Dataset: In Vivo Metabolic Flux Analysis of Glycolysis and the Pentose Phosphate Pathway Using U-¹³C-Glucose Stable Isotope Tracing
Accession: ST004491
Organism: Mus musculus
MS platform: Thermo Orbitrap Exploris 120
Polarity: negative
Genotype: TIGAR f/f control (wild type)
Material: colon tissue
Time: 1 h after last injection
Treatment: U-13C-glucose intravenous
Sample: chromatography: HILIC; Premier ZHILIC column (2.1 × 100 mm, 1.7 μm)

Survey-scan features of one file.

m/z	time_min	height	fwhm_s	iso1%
326.9895	1.34	2.6e5	3	12
391.0158	1.34	2.4e5	3	18
327.9874	1.34	2.3e5	3	13
251.9699	1.34	2.2e5	5	-
234.9565	1.35	1.5e6	3	6
220.0088	1.35	1.2e6	4	8
121.0295	1.35	3.6e5	3	-
119.9470	1.35	1.7e5	13	-
112.0517	1.35	7.3e5	5	7
192.9898	1.35	2.7e5	4	-
168.9894	1.36	3.6e5	4	-
250.9721	1.36	2.5e5	5	-
134.8947	1.36	3.6e5	5	-
299.0249	1.36	3.3e5	4	-
116.9286	1.37	1.3e6	10	-
85.0043	1.37	3.9e5	3	-
121.0295	1.37	2.4e5	2	-
154.9474	1.38	6.0e5	8	-
254.9485	1.38	2.7e5	10	-
172.9579	1.39	4.1e5	8	-
196.9943	1.39	2.0e5	9	-
236.9923	1.40	4.2e5	9	13
110.9758	1.41	1.4e6	2	1
194.9059	1.42	2.9e5	9	-
168.9894	1.43	3.3e5	4	-
217.0031	1.43	1.4e6	5	-
131.0714	1.43	6.7e5	2	13
99.0087	1.45	1.9e5	2	-
142.9986	1.46	3.8e5	2	-
141.0170	1.47	5.8e5	14	-
359.0147	1.47	2.0e5	9	15
168.9894	1.48	3.0e5	2	-
99.0088	1.49	4.7e5	2	-
379.0039	1.49	1.8e5	10	-
217.0031	1.50	1.5e6	10	-
226.9964	1.50	1.0e6	3	8
173.0092	1.50	9.8e5	3	-
142.9986	1.50	8.9e5	4	-
99.0088	1.50	6.2e5	2	5
290.9451	1.50	6.0e5	4	-
208.9859	1.50	2.0e5	3	-
191.0198	1.50	1.9e5	4	-
129.0194	1.51	4.3e5	3	6
111.0088	1.51	2.4e5	4	-
71.0139	1.51	2.3e5	4	-
112.9881	1.51	2.2e5	3	-
225.9266	1.53	1.1e6	1	-
236.0048	1.53	6.9e5	3	-
152.9113	1.53	3.6e5	1	-
219.9776	1.53	2.2e5	6	-
334.9780	1.53	3.9e5	2	11
112.0517	1.53	3.9e5	4	-
197.9064	1.53	3.8e5	1	13
206.9745	1.54	8.0e5	2	-
161.9136	1.54	3.7e5	2	-
217.8782	1.54	3.3e5	2	-
173.8824	1.54	1.8e5	2	-
152.9114	1.54	1.3e6	1	-
247.8923	1.54	1.2e6	2	-
197.9064	1.54	6.1e5	1	8
171.8853	1.54	5.1e5	2	-
202.0788	1.54	4.7e5	2	17
106.9184	1.54	4.6e5	2	-
249.8920	1.54	3.2e5	2	-
216.8803	1.54	2.4e5	2	-
134.0472	1.54	2.1e5	2	15
247.8984	1.54	1.8e5	2	-
348.9862	1.54	1.7e5	2	-
203.0866	1.54	3.0e5	2	-
222.9520	1.54	2.9e5	3	-
232.9651	1.54	1.7e5	2	-
240.9248	1.54	1.7e5	3	-
168.9894	1.55	3.6e5	4	-
162.9399	1.55	1.8e5	9	-
236.0048	1.56	8.2e5	6	8
204.0000	1.56	2.7e5	6	17
235.9737	1.56	4.8e5	14	-
99.0088	1.57	7.4e5	2	-
134.0472	1.57	2.1e5	1	-
142.9986	1.58	9.2e5	3	7
173.0092	1.58	1.1e6	8	7
290.9451	1.58	6.0e5	9	4
111.0088	1.58	2.6e5	2	7
112.9879	1.58	2.4e5	3	-
112.9856	1.58	1.8e5	2	-
226.9964	1.59	1.2e6	3	7
116.9286	1.59	8.5e5	3	-
129.0194	1.59	4.9e5	8	-
99.0088	1.59	9.1e5	1	-
85.0043	1.59	5.0e5	12	-
72.9931	1.59	3.5e5	1	-
191.0198	1.59	2.2e5	11	-
208.9859	1.59	1.9e5	9	7
89.0244	1.60	4.5e5	7	-
100.0040	1.60	2.0e5	4	-
117.0194	1.60	1.7e5	3	-
72.9931	1.61	4.9e5	3	-
71.0139	1.61	2.9e5	7	-
143.9915	1.61	1.7e5	9	-
134.0473	1.61	2.4e5	13	-
168.9894	1.62	2.5e5	1	-
158.9391	1.63	2.0e5	7	-
116.9286	1.63	8.8e5	5	-
99.0088	1.63	8.3e5	4	-
112.9878	1.63	1.9e5	2	-
85.0043	1.64	5.9e5	9	2
112.0517	1.64	3.6e5	2	-
142.9986	1.65	7.7e5	5	-
141.0170	1.65	5.6e5	5	-
236.9713	1.65	2.8e5	74	-
112.9876	1.65	1.8e5	3	-
236.9923	1.66	2.7e5	11	-
154.9474	1.67	3.1e5	10	-
87.0451	1.67	2.3e5	4	9
254.9485	1.67	1.9e5	11	-
379.0039	1.67	1.8e5	11	31
180.0336	1.68	3.3e5	1	16
172.9579	1.68	2.5e5	10	-
112.0517	1.68	3.4e5	2	-
168.9894	1.68	3.0e5	4	-
283.0286	1.68	1.7e5	9	-
359.0147	1.68	2.4e5	11	16
146.9660	1.69	7.4e5	8	-
234.9758	1.69	7.3e5	74	-
180.0336	1.69	4.5e5	2	12
138.0032	1.71	2.0e5	1	-
247.9959	1.72	8.5e5	2	5
173.0092	1.72	4.6e5	7	-
99.0088	1.72	3.2e5	4	-
158.9391	1.72	2.5e5	4	-
80.9652	1.73	4.4e5	3	-
349.0258	1.73	3.4e5	2	9
152.0295	1.74	1.2e6	1	-
108.0203	1.74	6.4e5	1	-
112.0517	1.74	3.6e5	7	-
159.0150	1.74	2.4e5	3	13
151.0220	1.74	1.9e5	1	-
103.0037	1.75	2.4e5	3	-
73.0295	1.76	1.9e5	9	-
126.0309	1.76	1.7e5	4	-
188.9820	1.76	1.7e5	2	-
186.1136	1.76	2.7e5	4	10
150.0184	1.76	2.6e5	4	-
152.0232	1.77	5.7e5	4	7
236.0039	1.77	8.6e5	4	-
146.9660	1.77	4.9e5	2	-
341.0154	1.77	4.9e5	2	13
293.0379	1.77	2.5e5	3	8
309.0154	1.77	2.2e5	3	18
325.0416	1.77	1.4e6	2	14
116.9286	1.77	9.5e5	6	-
168.9894	1.78	3.1e5	5	-
117.0557	1.78	4.4e5	2	7
146.9660	1.79	5.2e5	2	-
441.0889	1.80	1.9e5	2	20
283.0684	1.82	7.8e5	3	13
112.0517	1.82	4.2e5	4	-
349.0765	1.82	7.6e5	5	16
73.0295	1.82	1.9e5	4	-
443.0354	1.82	1.8e5	5	-
368.0250	1.83	5.5e5	4	15
270.0837	1.83	4.0e5	3	-
268.0708	1.83	5.5e5	3	-
85.0043	1.83	4.7e5	3	-
271.0870	1.83	2.3e5	3	-
349.0642	1.83	2.0e5	5	20
366.9986	1.83	1.9e5	2	-
847.1995	1.83	1.8e5	3	36
409.0851	1.84	7.8e5	4	23
135.0312	1.84	6.7e5	3	6
617.1448	1.84	5.5e5	3	39
425.0627	1.84	3.6e5	5	20
272.0902	1.84	2.9e5	3	12
633.1222	1.84	2.9e5	3	27
863.1735	1.84	2.7e5	3	52
325.0322	1.84	2.7e5	5	-
203.0866	1.84	2.7e5	3	-
803.2352	1.84	2.4e5	2	41
841.1878	1.84	2.3e5	2	45
825.2044	1.84	2.1e5	3	78
592.0717	1.84	1.7e5	3	42
217.0030	1.84	1.3e6	2	-
352.0510	1.84	1.1e6	4	14
330.0692	1.84	7.5e5	3	11
202.0788	1.84	4.7e5	8	17
365.0504	1.84	2.9e5	5	21
303.0503	1.84	2.7e5	3	12
87.0087	1.84	2.3e5	4	-
591.0740	1.84	1.9e5	3	-
158.9391	1.85	2.9e5	9	-
168.9894	1.85	2.8e5	7	-
99.0088	1.86	2.5e5	5	-
112.0517	1.90	3.4e5	5	-
146.9660	1.92	9.9e5	7	-
168.9894	1.92	2.4e5	2	-
170.8332	1.92	2.1e5	4	-
243.8994	1.92	2.0e5	4	-
379.0039	1.92	1.8e5	15	31
359.0147	1.93	2.4e5	14	19
147.0451	1.94	1.8e5	1	-
